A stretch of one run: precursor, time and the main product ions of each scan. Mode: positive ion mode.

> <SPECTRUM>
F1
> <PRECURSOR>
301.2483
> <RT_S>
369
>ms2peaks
97.110 : 74
121.103 : 100
125.104 : 79
189.020 : 84
194.915 : 76
201.032 : 87
208.208 : 97
212.880 : 100
239.291 : 76
283.176 : 81

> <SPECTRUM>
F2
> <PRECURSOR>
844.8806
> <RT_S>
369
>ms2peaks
240.113 : 40
243.120 : 38
270.978 : 43
336.942 : 37
629.378 : 41
716.493 : 47
758.512 : 100
772.552 : 51
774.503 : 49
803.269 : 41

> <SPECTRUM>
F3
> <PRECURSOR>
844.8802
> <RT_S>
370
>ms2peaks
147.992 : 10
278.062 : 10
457.965 : 11
519.047 : 12
686.478 : 17
737.481 : 11
758.498 : 100
759.507 : 17
772.556 : 19
773.555 : 21

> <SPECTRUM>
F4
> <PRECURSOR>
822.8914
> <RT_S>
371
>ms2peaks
182.150 : 43
184.134 : 96
238.180 : 67
257.193 : 44
331.221 : 62
424.271 : 56
440.314 : 100
512.363 : 58
567.410 : 58
568.416 : 61

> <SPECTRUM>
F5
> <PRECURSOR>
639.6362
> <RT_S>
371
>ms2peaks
188.796 : 76
202.134 : 76
230.118 : 73
275.163 : 77
331.188 : 81
338.141 : 77
387.109 : 87
391.195 : 100
472.908 : 76
555.310 : 84

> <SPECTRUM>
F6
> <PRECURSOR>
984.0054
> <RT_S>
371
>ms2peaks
141.069 : 83
179.105 : 77
226.957 : 83
379.217 : 77
389.226 : 92
427.900 : 100
611.229 : 85
619.809 : 89
681.416 : 98
921.575 : 91

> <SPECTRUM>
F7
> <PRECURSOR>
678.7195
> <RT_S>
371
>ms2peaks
89.060 : 53
121.066 : 59
231.134 : 50
248.207 : 76
291.230 : 85
338.196 : 61
423.306 : 59
604.767 : 52
613.341 : 66
661.445 : 100

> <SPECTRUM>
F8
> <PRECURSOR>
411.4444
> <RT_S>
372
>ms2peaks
111.080 : 53
111.128 : 38
238.185 : 59
284.697 : 44
285.195 : 37
314.212 : 40
348.258 : 100
376.258 : 36
383.785 : 45
409.348 : 44

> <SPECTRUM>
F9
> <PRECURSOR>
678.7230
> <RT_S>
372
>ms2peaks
121.059 : 40
226.951 : 69
291.227 : 39
301.215 : 49
399.221 : 50
637.350 : 47
653.207 : 41
661.456 : 100
662.444 : 43
662.492 : 40

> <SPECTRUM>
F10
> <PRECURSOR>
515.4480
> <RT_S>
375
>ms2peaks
142.939 : 59
144.941 : 32
333.153 : 32
351.651 : 32
379.919 : 29
395.308 : 100
396.313 : 41
442.181 : 29
447.945 : 27
454.276 : 32

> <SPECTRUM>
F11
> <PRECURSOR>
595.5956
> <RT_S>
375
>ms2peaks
140.069 : 32
301.141 : 46
317.114 : 100
318.115 : 60
319.119 : 70
319.235 : 32
355.122 : 33
481.725 : 35
509.274 : 50
515.251 : 43

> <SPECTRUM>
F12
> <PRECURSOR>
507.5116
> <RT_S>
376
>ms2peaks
133.089 : 91
210.113 : 82
313.205 : 75
382.210 : 97
428.089 : 90
441.314 : 79
488.395 : 75
502.368 : 94
504.310 : 97
504.346 : 100

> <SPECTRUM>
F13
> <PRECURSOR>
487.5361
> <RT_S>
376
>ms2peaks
485.344 : 100

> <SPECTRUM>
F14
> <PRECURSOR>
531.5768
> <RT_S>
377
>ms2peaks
110.069 : 14
177.153 : 15
301.139 : 21
344.681 : 16
360.894 : 14
449.222 : 14
465.381 : 16
528.973 : 14
529.370 : 100
529.846 : 16

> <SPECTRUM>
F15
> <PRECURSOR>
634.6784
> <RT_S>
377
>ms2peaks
147.078 : 70
226.965 : 68
239.109 : 63
247.214 : 72
301.139 : 100
353.818 : 63
432.837 : 63
598.130 : 63
617.427 : 85
618.434 : 84

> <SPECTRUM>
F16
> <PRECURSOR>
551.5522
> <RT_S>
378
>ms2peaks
171.067 : 78
186.084 : 83
313.167 : 84
355.730 : 100
400.311 : 79
411.173 : 84
465.239 : 89
479.255 : 81
507.246 : 78
548.508 : 83

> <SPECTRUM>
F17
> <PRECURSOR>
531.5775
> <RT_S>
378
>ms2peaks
133.088 : 13
171.028 : 13
173.100 : 15
191.100 : 15
212.128 : 14
248.204 : 15
286.309 : 12
301.148 : 15
529.372 : 100
529.828 : 14

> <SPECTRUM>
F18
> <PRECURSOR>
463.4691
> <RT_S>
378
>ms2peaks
133.086 : 37
152.060 : 22
177.108 : 32
215.097 : 20
271.266 : 21
283.174 : 100
337.167 : 20
372.205 : 23
375.205 : 27
461.267 : 23

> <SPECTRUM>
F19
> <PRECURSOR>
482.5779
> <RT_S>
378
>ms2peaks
133.087 : 45
265.159 : 19
283.173 : 88
284.176 : 34
301.149 : 18
463.371 : 42
464.367 : 21
465.377 : 100
466.382 : 19
480.391 : 22

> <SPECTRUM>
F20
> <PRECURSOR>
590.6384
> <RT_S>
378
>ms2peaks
121.065 : 51
158.973 : 59
247.203 : 63
279.235 : 43
287.117 : 42
291.232 : 91
292.237 : 45
573.398 : 100
574.403 : 81
575.399 : 59

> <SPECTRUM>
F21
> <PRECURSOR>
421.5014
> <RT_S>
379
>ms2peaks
97.080 : 7
128.981 : 7
133.086 : 17
177.112 : 11
239.147 : 29
306.132 : 7
399.241 : 7
419.186 : 20
419.224 : 9
419.275 : 100

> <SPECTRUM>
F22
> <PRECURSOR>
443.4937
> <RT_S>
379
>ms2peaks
441.319 : 100

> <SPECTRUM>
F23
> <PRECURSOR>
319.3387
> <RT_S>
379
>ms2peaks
105.069 : 19
134.977 : 19
160.127 : 14
161.093 : 16
171.124 : 17
275.200 : 14
277.098 : 17
303.234 : 32
313.174 : 20
317.207 : 100

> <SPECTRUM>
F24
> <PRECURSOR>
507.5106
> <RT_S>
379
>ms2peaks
128.043 : 40
155.072 : 25
171.059 : 35
177.113 : 48
199.149 : 25
243.118 : 41
327.207 : 62
421.217 : 100
422.215 : 25
441.324 : 30

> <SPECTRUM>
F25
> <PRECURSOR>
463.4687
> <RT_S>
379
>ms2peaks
133.085 : 100
141.055 : 46
171.062 : 71
199.095 : 66
219.176 : 44
221.140 : 49
283.175 : 98
284.178 : 68
337.165 : 49
359.354 : 44

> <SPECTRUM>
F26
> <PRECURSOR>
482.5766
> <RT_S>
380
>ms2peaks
168.203 : 17
177.110 : 19
271.261 : 19
283.174 : 42
284.173 : 18
463.364 : 22
464.364 : 26
465.379 : 100
466.384 : 22
467.379 : 24

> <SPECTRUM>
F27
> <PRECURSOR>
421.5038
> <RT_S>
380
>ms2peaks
133.085 : 10
195.119 : 7
215.971 : 6
239.149 : 20
240.157 : 7
293.134 : 5
371.201 : 11
407.332 : 10
419.181 : 14
419.275 : 100

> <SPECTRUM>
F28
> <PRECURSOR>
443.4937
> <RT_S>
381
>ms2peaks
441.319 : 100

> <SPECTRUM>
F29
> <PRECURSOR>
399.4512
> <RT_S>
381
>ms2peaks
319.224 : 4
397.292 : 100

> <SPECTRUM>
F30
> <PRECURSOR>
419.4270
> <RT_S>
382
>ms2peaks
133.086 : 43
142.064 : 32
151.092 : 43
187.075 : 31
239.147 : 100
293.128 : 31
312.963 : 34
325.273 : 32
335.186 : 48
417.294 : 32

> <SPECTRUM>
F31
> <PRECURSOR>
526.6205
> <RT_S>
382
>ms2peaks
133.085 : 24
198.089 : 23
270.146 : 21
327.199 : 20
328.198 : 17
426.309 : 17
508.396 : 19
509.403 : 100
510.402 : 37
524.303 : 19

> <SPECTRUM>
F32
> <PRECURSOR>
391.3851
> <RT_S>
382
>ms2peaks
123.118 : 23
126.933 : 22
133.091 : 23
190.119 : 20
195.121 : 100
196.137 : 22
207.130 : 21
349.167 : 30
375.307 : 45
377.334 : 52

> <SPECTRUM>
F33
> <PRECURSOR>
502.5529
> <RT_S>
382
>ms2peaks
122.093 : 30
173.088 : 24
199.097 : 24
317.245 : 24
359.206 : 25
360.201 : 34
467.266 : 24
469.382 : 29
485.345 : 100
486.353 : 24

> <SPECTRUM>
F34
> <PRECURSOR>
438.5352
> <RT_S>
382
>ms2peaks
131.069 : 10
133.087 : 25
229.085 : 11
239.148 : 61
315.176 : 24
396.178 : 10
419.335 : 24
421.351 : 100
422.355 : 23
436.351 : 14

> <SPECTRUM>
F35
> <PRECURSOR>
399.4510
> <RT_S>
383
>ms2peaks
271.151 : 6
397.292 : 100

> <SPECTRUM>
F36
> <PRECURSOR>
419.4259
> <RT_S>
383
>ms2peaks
152.938 : 26
167.147 : 25
177.110 : 37
185.099 : 23
239.149 : 100
240.149 : 33
325.267 : 28
333.173 : 39
341.263 : 29
355.262 : 24

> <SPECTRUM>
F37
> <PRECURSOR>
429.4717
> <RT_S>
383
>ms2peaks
103.987 : 10
133.098 : 9
142.938 : 23
245.104 : 13
341.206 : 12
353.195 : 14
362.932 : 10
381.193 : 12
393.364 : 9
427.209 : 100

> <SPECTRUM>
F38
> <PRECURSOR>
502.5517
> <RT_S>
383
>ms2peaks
133.083 : 35
190.118 : 34
266.866 : 28
273.216 : 36
359.207 : 52
378.262 : 31
421.198 : 36
440.203 : 36
485.346 : 100
486.351 : 61

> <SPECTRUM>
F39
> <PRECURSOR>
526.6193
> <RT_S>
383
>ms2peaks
214.084 : 40
328.203 : 39
342.090 : 39
399.139 : 43
414.247 : 54
507.391 : 48
508.396 : 51
509.399 : 83
510.407 : 100
523.306 : 43

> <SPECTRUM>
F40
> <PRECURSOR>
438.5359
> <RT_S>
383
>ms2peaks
133.082 : 8
177.106 : 7
229.069 : 14
239.148 : 56
240.155 : 9
315.179 : 16
353.198 : 10
419.334 : 21
421.352 : 100
422.355 : 13

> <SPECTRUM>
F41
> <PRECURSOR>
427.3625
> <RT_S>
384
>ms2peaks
142.939 : 100
195.118 : 29
253.195 : 17
359.218 : 45
394.374 : 18
398.249 : 18
408.351 : 17
418.087 : 19
421.352 : 56
422.352 : 35

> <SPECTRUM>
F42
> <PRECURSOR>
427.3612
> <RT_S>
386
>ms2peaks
135.049 : 24
142.939 : 100
161.093 : 17
163.148 : 18
188.043 : 27
315.295 : 19
360.245 : 20
388.242 : 18
409.039 : 20
409.192 : 19

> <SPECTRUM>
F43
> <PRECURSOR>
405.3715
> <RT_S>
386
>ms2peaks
163.074 : 7
165.088 : 7
179.111 : 9
321.098 : 7
325.270 : 100
326.276 : 31
327.279 : 17
340.230 : 7
372.253 : 10
402.321 : 9

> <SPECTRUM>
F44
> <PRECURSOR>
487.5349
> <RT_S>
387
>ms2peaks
485.344 : 100

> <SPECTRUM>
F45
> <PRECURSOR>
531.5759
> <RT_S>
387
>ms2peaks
177.129 : 5
182.972 : 6
221.155 : 5
283.170 : 5
305.159 : 5
345.322 : 5
504.821 : 5
511.595 : 7
529.232 : 6
529.369 : 100

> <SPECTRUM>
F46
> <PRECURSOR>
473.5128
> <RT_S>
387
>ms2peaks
172.066 : 92
207.093 : 69
315.167 : 71
335.184 : 100
377.229 : 74
378.269 : 72
427.152 : 82
441.266 : 69
441.304 : 71
449.810 : 72

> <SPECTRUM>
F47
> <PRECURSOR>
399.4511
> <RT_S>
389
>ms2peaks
319.225 : 4
397.292 : 100

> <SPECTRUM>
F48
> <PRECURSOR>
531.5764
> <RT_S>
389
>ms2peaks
139.087 : 7
149.096 : 7
214.923 : 6
221.134 : 6
417.705 : 6
449.173 : 7
465.382 : 7
509.131 : 7
527.268 : 6
529.369 : 100

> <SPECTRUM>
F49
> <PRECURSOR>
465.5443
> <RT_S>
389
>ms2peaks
133.085 : 16
177.109 : 25
195.122 : 10
221.139 : 8
239.149 : 17
240.151 : 9
283.173 : 70
284.179 : 13
451.369 : 8
463.303 : 100

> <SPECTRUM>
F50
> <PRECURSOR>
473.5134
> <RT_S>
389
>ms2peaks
245.096 : 57
275.124 : 60
284.169 : 58
335.195 : 100
336.192 : 65
347.092 : 55
381.267 : 53
381.294 : 56
471.249 : 67
471.439 : 53

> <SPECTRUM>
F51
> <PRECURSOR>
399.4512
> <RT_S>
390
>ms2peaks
319.224 : 9
397.291 : 100

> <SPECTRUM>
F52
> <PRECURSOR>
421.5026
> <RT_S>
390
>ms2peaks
133.086 : 17
177.110 : 10
183.214 : 7
221.136 : 10
239.147 : 73
240.153 : 10
335.185 : 7
353.203 : 12
419.179 : 10
419.276 : 100

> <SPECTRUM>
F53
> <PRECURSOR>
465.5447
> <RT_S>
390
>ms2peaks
133.085 : 29
177.113 : 30
183.139 : 8
239.148 : 8
265.160 : 9
283.175 : 53
284.174 : 11
399.321 : 10
451.369 : 8
463.304 : 100

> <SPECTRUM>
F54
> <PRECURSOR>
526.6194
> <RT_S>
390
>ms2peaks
177.111 : 20
272.264 : 13
327.203 : 28
328.202 : 21
429.458 : 12
443.328 : 13
507.395 : 12
509.404 : 100
510.407 : 44
511.401 : 15

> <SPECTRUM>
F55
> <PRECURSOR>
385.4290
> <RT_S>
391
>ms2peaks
137.024 : 28
179.151 : 24
221.152 : 34
255.089 : 34
294.143 : 30
324.322 : 100
343.667 : 34
356.253 : 26
370.216 : 25
376.669 : 27

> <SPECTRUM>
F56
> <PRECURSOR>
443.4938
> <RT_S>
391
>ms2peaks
441.318 : 100

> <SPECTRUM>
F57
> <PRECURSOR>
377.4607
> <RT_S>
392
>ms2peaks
111.117 : 14
133.088 : 37
151.096 : 12
177.112 : 39
195.121 : 100
230.149 : 16
319.221 : 18
353.200 : 17
375.254 : 27
375.308 : 14

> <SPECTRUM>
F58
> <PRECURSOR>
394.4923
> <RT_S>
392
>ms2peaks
133.085 : 6
195.122 : 65
196.122 : 12
271.148 : 6
319.219 : 9
375.307 : 13
376.312 : 9
377.326 : 100
378.331 : 23
379.337 : 13

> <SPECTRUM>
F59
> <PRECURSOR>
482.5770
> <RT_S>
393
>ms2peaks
133.084 : 8
177.111 : 9
265.163 : 4
283.175 : 37
284.177 : 6
465.379 : 100
466.382 : 33
467.382 : 4

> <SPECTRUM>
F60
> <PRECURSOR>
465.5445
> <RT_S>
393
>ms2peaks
133.086 : 53
151.092 : 10
161.118 : 8
177.111 : 51
196.123 : 10
271.261 : 21
283.175 : 100
284.180 : 30
421.350 : 8
463.303 : 77

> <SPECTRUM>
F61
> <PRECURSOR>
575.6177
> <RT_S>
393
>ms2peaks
156.965 : 35
185.045 : 36
189.089 : 42
253.997 : 35
270.319 : 100
270.981 : 37
318.121 : 38
417.331 : 58
465.367 : 38
477.156 : 39

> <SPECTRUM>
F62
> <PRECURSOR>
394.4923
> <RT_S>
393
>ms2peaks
133.087 : 10
177.109 : 9
195.121 : 64
196.125 : 17
197.133 : 7
227.242 : 7
319.221 : 12
375.309 : 23
377.326 : 100
378.330 : 47

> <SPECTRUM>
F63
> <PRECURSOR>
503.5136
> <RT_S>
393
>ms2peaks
105.070 : 49
120.990 : 46
189.142 : 71
190.120 : 100
247.199 : 44
415.267 : 44
459.294 : 67
470.386 : 61
485.350 : 56
501.335 : 57

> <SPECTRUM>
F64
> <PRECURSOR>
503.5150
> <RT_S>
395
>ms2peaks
105.066 : 54
189.136 : 89
336.709 : 49
371.239 : 57
451.212 : 59
456.219 : 70
459.292 : 62
469.376 : 75
485.377 : 66
501.341 : 100

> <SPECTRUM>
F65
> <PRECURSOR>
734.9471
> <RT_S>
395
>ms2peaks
209.102 : 10
267.049 : 10
270.313 : 100
271.314 : 17
300.198 : 11
419.191 : 11
447.887 : 9
465.392 : 10
672.275 : 9
690.130 : 13

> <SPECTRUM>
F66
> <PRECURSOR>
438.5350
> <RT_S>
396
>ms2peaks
133.085 : 18
177.110 : 6
239.148 : 34
240.151 : 7
271.264 : 6
419.339 : 6
421.352 : 100
422.355 : 23
423.356 : 4

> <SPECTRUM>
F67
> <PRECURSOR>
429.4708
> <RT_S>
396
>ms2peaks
122.109 : 71
144.059 : 76
154.042 : 78
211.153 : 76
215.212 : 100
217.102 : 84
247.237 : 75
355.727 : 84
383.275 : 83
386.182 : 100

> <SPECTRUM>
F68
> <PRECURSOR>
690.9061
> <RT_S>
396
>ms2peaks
190.117 : 7
268.227 : 7
270.315 : 100
271.316 : 18
272.320 : 8
293.168 : 8
347.088 : 9
406.732 : 7
501.812 : 7
687.409 : 8

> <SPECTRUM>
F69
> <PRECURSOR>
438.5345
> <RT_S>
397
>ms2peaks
133.085 : 9
177.111 : 8
221.138 : 8
239.148 : 58
240.151 : 5
421.352 : 100
422.356 : 30
423.356 : 4

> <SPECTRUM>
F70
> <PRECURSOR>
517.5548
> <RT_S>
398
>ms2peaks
245.092 : 79
283.267 : 69
308.876 : 80
393.131 : 79
422.354 : 77
433.189 : 90
452.295 : 71
480.478 : 100
486.196 : 69
515.347 : 73

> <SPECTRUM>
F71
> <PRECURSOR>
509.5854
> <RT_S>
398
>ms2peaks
133.085 : 56
177.111 : 39
183.213 : 10
221.138 : 26
265.160 : 25
271.261 : 15
315.289 : 9
327.201 : 100
328.203 : 22
507.338 : 54

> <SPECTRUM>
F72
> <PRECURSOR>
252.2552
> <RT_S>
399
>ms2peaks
139.053 : 44
145.018 : 100
161.064 : 54
163.027 : 48
178.922 : 50
204.029 : 47
207.056 : 52
230.152 : 93
231.151 : 89
250.221 : 43

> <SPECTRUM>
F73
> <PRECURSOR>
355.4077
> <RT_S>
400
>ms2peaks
214.183 : 24
288.920 : 29
302.169 : 23
307.197 : 26
325.190 : 26
333.002 : 31
338.338 : 33
353.184 : 27
353.263 : 100
353.344 : 23

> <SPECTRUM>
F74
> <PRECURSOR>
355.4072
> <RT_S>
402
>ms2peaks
137.057 : 63
141.969 : 80
187.061 : 62
219.177 : 68
220.930 : 60
279.292 : 69
285.149 : 71
288.915 : 72
313.904 : 75
315.157 : 100

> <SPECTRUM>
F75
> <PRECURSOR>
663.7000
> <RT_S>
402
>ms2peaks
135.112 : 53
181.017 : 48
287.324 : 51
293.056 : 45
350.701 : 53
377.330 : 100
386.159 : 61
446.259 : 43
479.710 : 45
661.329 : 48

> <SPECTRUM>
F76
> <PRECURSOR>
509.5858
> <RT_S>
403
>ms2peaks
117.091 : 18
133.086 : 22
177.111 : 45
178.114 : 13
239.145 : 15
283.172 : 15
315.285 : 16
327.200 : 100
443.336 : 20
507.347 : 29

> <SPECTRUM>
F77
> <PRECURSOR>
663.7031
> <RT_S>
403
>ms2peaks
111.074 : 48
177.055 : 52
195.121 : 63
200.150 : 61
280.101 : 54
286.310 : 100
293.131 : 51
347.188 : 54
377.321 : 56
490.298 : 56

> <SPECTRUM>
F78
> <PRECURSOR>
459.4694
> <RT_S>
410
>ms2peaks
233.072 : 26
252.159 : 50
321.117 : 30
342.242 : 20
377.323 : 30
415.272 : 24
416.275 : 29
433.278 : 26
455.849 : 24
457.346 : 100

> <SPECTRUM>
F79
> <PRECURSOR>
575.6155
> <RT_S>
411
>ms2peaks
286.306 : 5
327.203 : 5
334.890 : 5
395.309 : 13
396.314 : 5
443.331 : 6
453.351 : 18
454.360 : 11
509.404 : 10
573.300 : 100

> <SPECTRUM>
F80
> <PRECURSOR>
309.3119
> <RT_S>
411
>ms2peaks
149.021 : 46
177.162 : 47
193.098 : 48
195.141 : 50
221.152 : 100
222.154 : 76
230.237 : 43
239.776 : 64
261.190 : 41
280.205 : 40

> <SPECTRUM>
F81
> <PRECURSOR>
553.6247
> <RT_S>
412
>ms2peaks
129.983 : 8
133.082 : 11
371.225 : 11
454.139 : 8
471.364 : 100
472.367 : 31
473.372 : 9
487.360 : 69
489.379 : 12
551.360 : 21

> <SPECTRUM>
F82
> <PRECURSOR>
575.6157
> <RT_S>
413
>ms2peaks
274.189 : 16
286.309 : 32
287.312 : 21
309.200 : 18
327.154 : 18
376.211 : 16
395.304 : 34
453.354 : 66
454.351 : 42
573.306 : 100

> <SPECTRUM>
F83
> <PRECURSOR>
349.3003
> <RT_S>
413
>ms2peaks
111.115 : 6
189.041 : 6
208.141 : 6
217.145 : 6
219.083 : 4
239.160 : 4
309.203 : 100
310.205 : 15
311.207 : 5
333.300 : 4

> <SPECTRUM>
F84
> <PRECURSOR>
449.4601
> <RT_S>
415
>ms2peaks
233.070 : 26
262.167 : 28
271.174 : 40
306.195 : 100
306.696 : 34
315.200 : 48
325.168 : 32
343.177 : 52
413.217 : 21
446.344 : 48

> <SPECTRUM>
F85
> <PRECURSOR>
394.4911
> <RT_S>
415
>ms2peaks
133.085 : 18
161.064 : 7
177.115 : 9
195.122 : 100
196.125 : 10
252.165 : 24
309.201 : 5
377.326 : 96
378.327 : 27
379.330 : 9

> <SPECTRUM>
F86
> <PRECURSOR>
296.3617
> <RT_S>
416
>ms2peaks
91.054 : 44
107.086 : 44
130.074 : 40
142.086 : 79
143.086 : 38
147.046 : 44
181.117 : 39
183.138 : 50
223.168 : 44
251.230 : 100

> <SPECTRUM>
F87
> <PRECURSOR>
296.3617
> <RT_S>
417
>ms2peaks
111.118 : 30
127.116 : 29
134.103 : 35
142.085 : 100
153.133 : 28
167.114 : 32
181.136 : 37
205.017 : 31
261.225 : 30
271.966 : 29

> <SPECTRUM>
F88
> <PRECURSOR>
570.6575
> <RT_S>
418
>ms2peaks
177.111 : 55
210.114 : 41
221.134 : 41
286.021 : 41
286.314 : 91
287.318 : 43
371.228 : 50
528.004 : 49
553.430 : 100
554.438 : 50

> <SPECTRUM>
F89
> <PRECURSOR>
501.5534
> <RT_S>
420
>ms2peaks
189.049 : 49
239.160 : 54
277.099 : 58
351.250 : 56
415.274 : 77
421.368 : 53
439.994 : 48
443.328 : 48
459.307 : 100
499.358 : 63

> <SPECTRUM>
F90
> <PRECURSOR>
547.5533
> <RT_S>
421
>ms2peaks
191.172 : 15
233.072 : 14
279.127 : 12
334.137 : 12
363.153 : 14
408.147 : 13
503.264 : 13
503.327 : 38
531.170 : 13
545.400 : 100

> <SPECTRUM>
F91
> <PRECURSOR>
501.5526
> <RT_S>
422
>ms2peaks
319.220 : 33
327.226 : 27
371.103 : 30
405.074 : 27
421.355 : 30
433.271 : 29
453.059 : 30
459.303 : 32
465.034 : 30
499.363 : 100

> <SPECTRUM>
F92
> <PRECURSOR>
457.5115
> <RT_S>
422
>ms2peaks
128.960 : 46
138.089 : 52
218.972 : 44
257.180 : 51
310.278 : 44
319.156 : 59
341.246 : 44
345.225 : 74
361.211 : 51
455.330 : 100

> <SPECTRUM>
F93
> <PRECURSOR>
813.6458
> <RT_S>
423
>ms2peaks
211.034 : 73
213.038 : 11
281.110 : 13
399.309 : 31
427.217 : 10
428.212 : 11
429.166 : 100
430.169 : 31
431.167 : 11
431.250 : 17

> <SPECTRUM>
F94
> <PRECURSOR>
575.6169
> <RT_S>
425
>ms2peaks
165.157 : 55
177.113 : 54
250.996 : 60
257.250 : 63
351.201 : 55
358.236 : 56
413.396 : 100
493.408 : 62
494.413 : 67
522.305 : 56

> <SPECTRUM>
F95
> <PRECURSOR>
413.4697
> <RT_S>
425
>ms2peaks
129.987 : 38
137.130 : 40
177.162 : 41
190.125 : 39
219.135 : 41
255.134 : 42
309.254 : 42
395.360 : 62
411.200 : 42
411.302 : 100

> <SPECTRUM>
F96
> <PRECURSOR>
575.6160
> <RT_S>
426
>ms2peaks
199.207 : 79
257.247 : 53
278.937 : 57
327.198 : 49
479.412 : 64
485.271 : 56
492.919 : 49
494.419 : 54
542.233 : 49
573.394 : 100

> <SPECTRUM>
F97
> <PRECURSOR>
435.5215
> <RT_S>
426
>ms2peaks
133.086 : 19
151.096 : 5
177.110 : 8
183.210 : 9
227.236 : 5
239.148 : 88
240.151 : 12
421.352 : 100
422.357 : 10
433.295 : 9

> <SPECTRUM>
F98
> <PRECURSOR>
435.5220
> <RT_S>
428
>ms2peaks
133.085 : 17
177.110 : 9
183.209 : 6
195.124 : 5
239.148 : 100
240.150 : 8
421.350 : 76
422.353 : 16

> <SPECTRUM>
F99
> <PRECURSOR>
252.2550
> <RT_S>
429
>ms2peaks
126.049 : 38
138.042 : 33
139.050 : 43
139.152 : 34
145.018 : 59
148.063 : 51
161.062 : 100
189.040 : 61
230.150 : 53
235.081 : 35

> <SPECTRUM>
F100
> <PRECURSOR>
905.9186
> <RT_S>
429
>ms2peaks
179.138 : 7
207.139 : 7
443.332 : 100
444.336 : 26
485.253 : 13
487.358 : 11
488.260 : 8
719.869 : 7
823.490 : 8
881.359 : 8

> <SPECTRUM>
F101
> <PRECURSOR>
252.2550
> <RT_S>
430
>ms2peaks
109.880 : 31
139.051 : 100
145.016 : 67
161.064 : 82
189.040 : 78
191.029 : 30
191.051 : 35
230.152 : 97
231.158 : 38
233.071 : 54

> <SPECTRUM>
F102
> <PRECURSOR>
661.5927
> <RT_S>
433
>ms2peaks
195.122 : 84
230.234 : 53
263.128 : 56
269.153 : 65
286.312 : 57
295.073 : 55
377.325 : 89
381.057 : 52
406.178 : 53
541.410 : 100

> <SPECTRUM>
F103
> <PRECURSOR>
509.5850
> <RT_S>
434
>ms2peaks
133.084 : 27
177.113 : 30
178.114 : 16
327.201 : 100
328.205 : 29
443.330 : 21
444.333 : 15
506.316 : 11
507.304 : 18
507.331 : 20

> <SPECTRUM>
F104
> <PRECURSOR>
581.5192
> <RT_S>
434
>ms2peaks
174.090 : 52
211.038 : 56
379.373 : 54
386.136 : 53
421.239 : 69
493.264 : 74
494.271 : 52
495.268 : 100
509.756 : 57
553.289 : 99

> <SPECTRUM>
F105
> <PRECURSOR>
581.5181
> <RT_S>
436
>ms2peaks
159.119 : 54
421.234 : 81
422.236 : 81
479.243 : 92
494.270 : 83
495.275 : 87
509.412 : 82
545.272 : 54
547.956 : 52
553.286 : 100

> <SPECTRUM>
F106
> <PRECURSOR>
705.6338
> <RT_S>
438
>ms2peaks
174.048 : 81
236.970 : 74
253.116 : 81
313.277 : 100
362.944 : 79
406.231 : 78
426.146 : 79
533.341 : 88
604.437 : 95
640.386 : 88

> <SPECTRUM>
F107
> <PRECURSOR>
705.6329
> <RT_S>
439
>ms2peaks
124.071 : 78
149.130 : 81
247.206 : 73
308.177 : 87
403.069 : 75
498.933 : 83
585.427 : 91
605.460 : 86
639.259 : 100
703.832 : 83

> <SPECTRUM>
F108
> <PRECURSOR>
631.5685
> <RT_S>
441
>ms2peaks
179.141 : 29
229.157 : 29
288.920 : 34
348.285 : 32
419.261 : 30
460.445 : 29
469.352 : 31
511.396 : 86
512.397 : 100
629.407 : 32

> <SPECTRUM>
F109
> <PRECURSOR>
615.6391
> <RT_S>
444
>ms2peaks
166.100 : 53
187.087 : 59
211.151 : 57
231.068 : 53
235.106 : 52
268.955 : 51
343.923 : 77
366.265 : 54
448.440 : 57
613.329 : 100

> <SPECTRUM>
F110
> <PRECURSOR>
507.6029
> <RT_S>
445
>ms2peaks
141.162 : 7
232.990 : 8
246.924 : 8
421.351 : 9
427.341 : 100
427.388 : 9
428.340 : 25
429.338 : 9
439.159 : 8
505.431 : 8

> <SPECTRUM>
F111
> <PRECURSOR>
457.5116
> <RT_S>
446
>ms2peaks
129.032 : 29
155.143 : 29
161.066 : 35
233.117 : 28
282.163 : 29
293.285 : 28
317.139 : 26
387.255 : 28
419.183 : 28
455.302 : 100

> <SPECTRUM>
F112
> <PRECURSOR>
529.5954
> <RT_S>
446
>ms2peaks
142.939 : 100
152.105 : 64
156.074 : 87
164.924 : 69
226.949 : 81
309.216 : 79
381.299 : 76
382.310 : 67
409.330 : 69
425.324 : 90

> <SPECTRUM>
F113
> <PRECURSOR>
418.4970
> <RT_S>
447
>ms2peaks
133.086 : 14
139.040 : 16
177.114 : 17
189.138 : 27
190.122 : 67
195.120 : 16
207.148 : 19
239.147 : 100
240.152 : 20
296.257 : 11

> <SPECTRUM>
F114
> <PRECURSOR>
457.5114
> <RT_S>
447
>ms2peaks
140.999 : 25
191.120 : 25
195.124 : 25
218.100 : 29
260.110 : 33
281.900 : 25
381.202 : 29
427.375 : 27
454.499 : 25
455.299 : 100

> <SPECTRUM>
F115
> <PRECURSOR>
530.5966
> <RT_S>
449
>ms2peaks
167.112 : 43
305.156 : 49
356.792 : 45
365.298 : 43
367.005 : 49
409.322 : 100
443.327 : 46
449.320 : 62
512.254 : 49
527.357 : 43

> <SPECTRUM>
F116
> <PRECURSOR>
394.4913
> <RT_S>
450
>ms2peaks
134.087 : 7
177.108 : 11
177.170 : 6
195.123 : 100
199.159 : 6
205.125 : 8
213.174 : 6
377.327 : 61
378.329 : 16
378.747 : 6

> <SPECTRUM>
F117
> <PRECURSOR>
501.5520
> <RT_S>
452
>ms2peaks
131.033 : 59
147.079 : 58
158.964 : 80
313.274 : 70
351.205 : 62
362.933 : 59
460.274 : 70
462.407 : 59
479.202 : 59
499.381 : 100

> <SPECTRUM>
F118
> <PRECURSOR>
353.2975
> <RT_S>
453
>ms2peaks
142.090 : 50
165.093 : 61
269.072 : 50
271.093 : 100
283.184 : 64
333.206 : 53
349.313 : 52
351.171 : 64
351.198 : 77
351.291 : 67

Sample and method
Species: Cyanobacteria
MS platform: maXis
Preparation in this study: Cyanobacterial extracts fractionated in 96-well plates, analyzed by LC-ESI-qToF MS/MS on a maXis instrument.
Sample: method: LC-ESI-qToF MS/MS, maXis
Data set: Cyanobacteria
Accession: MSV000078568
